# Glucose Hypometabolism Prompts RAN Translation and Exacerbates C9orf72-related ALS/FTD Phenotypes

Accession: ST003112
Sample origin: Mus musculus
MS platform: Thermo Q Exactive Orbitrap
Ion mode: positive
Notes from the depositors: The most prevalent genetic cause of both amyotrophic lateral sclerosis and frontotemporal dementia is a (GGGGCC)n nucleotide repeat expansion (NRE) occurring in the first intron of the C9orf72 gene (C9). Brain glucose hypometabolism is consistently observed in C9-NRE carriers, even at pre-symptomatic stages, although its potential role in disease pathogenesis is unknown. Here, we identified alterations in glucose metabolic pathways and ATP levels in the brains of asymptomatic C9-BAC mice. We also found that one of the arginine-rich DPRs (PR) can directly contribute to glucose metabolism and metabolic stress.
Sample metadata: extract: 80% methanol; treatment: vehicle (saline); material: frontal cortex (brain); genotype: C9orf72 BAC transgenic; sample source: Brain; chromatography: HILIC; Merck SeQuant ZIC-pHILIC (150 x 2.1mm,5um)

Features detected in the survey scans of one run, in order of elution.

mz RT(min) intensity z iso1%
305.000 13.53 3.5e4 - -
308.109 13.53 2.5e4 - -
375.113 13.55 1.0e5 1 16
212.105 13.55 4.5e4 - -
710.220 13.55 3.2e4 - -
285.068 13.55 2.8e4 - -
684.200 13.55 2.3e4 - -
519.178 13.58 7.7e4 - -
212.086 13.58 5.2e4 - -
157.133 13.58 4.6e4 - -
290.097 13.58 3.6e4 - -
308.071 13.58 2.8e4 - -
311.089 13.58 2.3e4 - -
306.092 13.60 6.6e4 - -
176.037 13.60 4.6e4 - -
635.139 13.62 1.6e5 1 25
657.120 13.62 2.6e4 - -
306.074 13.62 2.6e4 - -
225.195 13.62 2.4e4 - -
746.096 13.66 1.1e5 1 27
340.080 13.66 5.2e4 - -
709.791 13.66 2.9e4 - -
249.071 13.68 2.5e5 1 10
655.168 13.68 6.7e4 1 28
274.014 13.68 6.5e4 - -
315.158 13.68 3.7e4 - -
188.139 13.71 2.6e4 - -
192.050 13.73 3.0e4 - -
271.053 13.73 2.5e4 - -
230.124 13.75 7.8e4 - -
163.127 13.75 3.8e4 - -
183.974 13.77 5.4e4 - -
509.153 13.77 4.1e4 - -
319.112 13.79 2.6e4 - -
163.126 13.82 4.1e4 - -
164.930 13.82 3.6e4 - -
220.925 13.84 3.2e4 - -
185.114 13.86 3.9e4 - -
304.024 13.86 2.4e4 - -
569.079 13.88 4.1e4 - -
136.087 13.88 3.0e4 - -
334.034 13.88 2.7e4 - -
110.071 13.88 2.4e4 - -
115.086 13.92 3.3e5 - -
203.150 13.95 9.7e4 - -
428.035 13.95 5.2e4 - -
111.091 13.95 2.9e4 - -
590.087 13.99 1.2e5 - -
214.098 13.99 6.7e4 - -
542.127 13.99 4.7e4 - -
828.254 13.99 3.4e4 - -
199.107 13.99 3.1e4 - -
70.065 13.99 2.8e4 - -
250.050 14.01 5.6e4 - -
259.092 14.01 4.6e4 - -
70.239 14.01 2.7e4 - -
418.155 14.01 2.7e4 - -
198.112 14.01 2.3e4 - -
538.166 14.03 4.0e5 1 21
194.084 14.03 2.5e5 - -
305.082 14.03 1.5e5 - -
372.318 14.03 1.5e5 - -
451.165 14.03 1.4e5 1 17
400.243 14.03 9.2e4 1 23
383.216 14.03 5.4e4 - -
213.123 14.03 5.1e4 - -
327.062 14.03 4.9e4 - -
653.151 14.03 4.8e4 - -
828.086 14.03 3.8e4 - -
161.071 14.03 3.8e4 - -
378.149 14.03 3.5e4 - -
139.123 14.03 3.0e4 - -
199.038 14.03 2.9e4 - -
323.090 14.03 2.6e4 - -
275.102 14.03 2.5e4 - -
313.175 14.03 2.4e4 - -
388.341 14.05 4.1e5 1 27
322.123 14.05 2.8e5 1 12
363.150 14.05 2.2e5 1 15
239.138 14.05 1.5e5 - -
366.149 14.05 1.2e5 - -
437.186 14.05 1.2e5 1 21
269.076 14.05 1.0e5 - -
612.179 14.05 1.0e5 1 37
516.184 14.05 7.9e4 - -
247.177 14.05 6.7e4 - -
212.084 14.05 5.9e4 - -
447.037 14.05 5.8e4 - -
257.149 14.05 5.8e4 - -
581.192 14.05 4.2e4 - -
88.039 14.05 3.6e4 - -
215.094 14.05 3.5e4 - -
195.076 14.05 3.4e4 - -
284.052 14.05 3.0e4 - -
436.191 14.05 3.0e4 - -
231.133 14.05 2.7e4 - -
200.164 14.05 2.3e4 - -
287.086 14.07 4.6e5 1 14
609.186 14.07 3.2e5 1 29
70.129 14.07 2.6e5 - -
475.202 14.07 2.6e5 1 26
626.213 14.07 2.3e5 1 32
647.142 14.07 1.5e5 1 34
349.060 14.07 1.3e5 - -
158.044 14.07 1.3e5 - -
70.127 14.07 1.0e5 - -
76.273 14.07 5.3e4 - -
70.240 14.07 5.1e4 - -
270.119 14.07 4.3e4 - -
389.075 14.07 3.9e4 - -
193.133 14.07 3.1e4 - -
181.096 14.07 3.1e4 - -
550.270 14.07 3.1e4 - -
145.122 14.07 2.7e4 - -
244.190 14.07 2.7e4 - -
157.060 14.07 2.6e4 - -
164.070 14.07 2.5e4 - -
235.117 14.07 2.3e4 - -
194.117 14.09 1.8e5 - -
190.107 14.09 1.4e5 - -
775.209 14.09 1.3e5 1 35
123.594 14.09 1.0e5 - -
452.149 14.09 9.9e4 1 26
241.081 14.09 9.8e4 - -
378.186 14.09 7.2e4 - -
350.155 14.09 6.4e4 - -
136.039 14.09 5.4e4 - -
710.076 14.09 5.0e4 - -
195.087 14.09 3.7e4 - -
371.042 14.09 3.7e4 - -
465.217 14.09 3.2e4 - -
422.175 14.09 3.1e4 - -
153.077 14.09 2.9e4 - -
234.076 14.11 4.2e5 1 8
567.176 14.11 6.1e4 - -
153.066 14.11 5.8e4 - -
157.097 14.11 4.9e4 - -
392.286 14.11 3.7e4 - -
256.164 14.11 3.5e4 - -
153.102 14.11 3.4e4 - -
154.049 14.11 2.8e4 - -
684.200 14.11 2.5e4 - -
214.144 14.11 2.4e4 - -
355.018 14.13 3.7e5 1 10
245.076 14.13 1.3e5 - -
320.108 14.13 4.7e4 - -
172.133 14.13 4.4e4 - -
709.790 14.13 4.3e4 - -
173.128 14.13 3.3e4 - -
667.081 14.13 2.8e4 - -
159.076 14.13 2.4e4 - -
372.044 14.15 9.8e4 - -
376.999 14.18 4.1e4 - -
439.154 14.18 2.6e4 - -
828.120 14.20 2.8e4 - -
121.076 14.20 2.6e4 - -
72.081 14.22 1.1e5 - -
372.215 14.22 8.1e4 - -
388.108 14.22 6.7e4 2 50
218.149 14.22 6.5e4 - -
285.068 14.22 4.2e4 - -
260.171 14.22 2.8e4 - -
173.164 14.22 2.5e4 - -
162.125 14.24 1.1e5 - -
145.108 14.24 3.5e4 - -
249.071 14.26 2.4e5 1 12
291.081 14.26 1.5e5 1 15
183.110 14.26 8.8e4 - -
135.055 14.26 4.5e4 - -
161.137 14.26 4.4e4 - -
779.426 14.26 3.4e4 - -
271.053 14.28 3.3e4 - -
220.925 14.28 2.7e4 - -
161.092 14.28 2.3e4 - -
131.162 14.30 1.6e5 - -
313.063 14.30 6.5e4 - -
714.558 14.30 2.4e4 - -
308.019 14.33 6.7e4 - -
74.096 14.35 3.8e5 - -
120.102 14.35 1.5e5 - -
131.081 14.35 9.0e4 - -
709.934 14.35 4.0e4 - -
714.642 14.35 3.8e4 - -
628.064 14.37 3.7e4 - -
519.178 14.37 3.5e4 - -
466.012 14.39 1.1e5 - -
152.056 14.39 5.8e4 - -
714.725 14.39 3.3e4 - -
487.994 14.39 3.0e4 - -
606.083 14.41 3.2e5 1 17
294.058 14.41 5.3e4 - -
259.021 14.43 5.3e4 - -
299.013 14.43 2.7e4 - -
277.031 14.46 7.3e4 - -
360.011 14.46 6.7e4 - -
310.095 14.46 5.2e4 - -
164.920 14.46 4.1e4 - -
212.105 14.46 3.7e4 - -
131.118 14.46 3.6e4 - -
308.109 14.46 2.5e4 - -
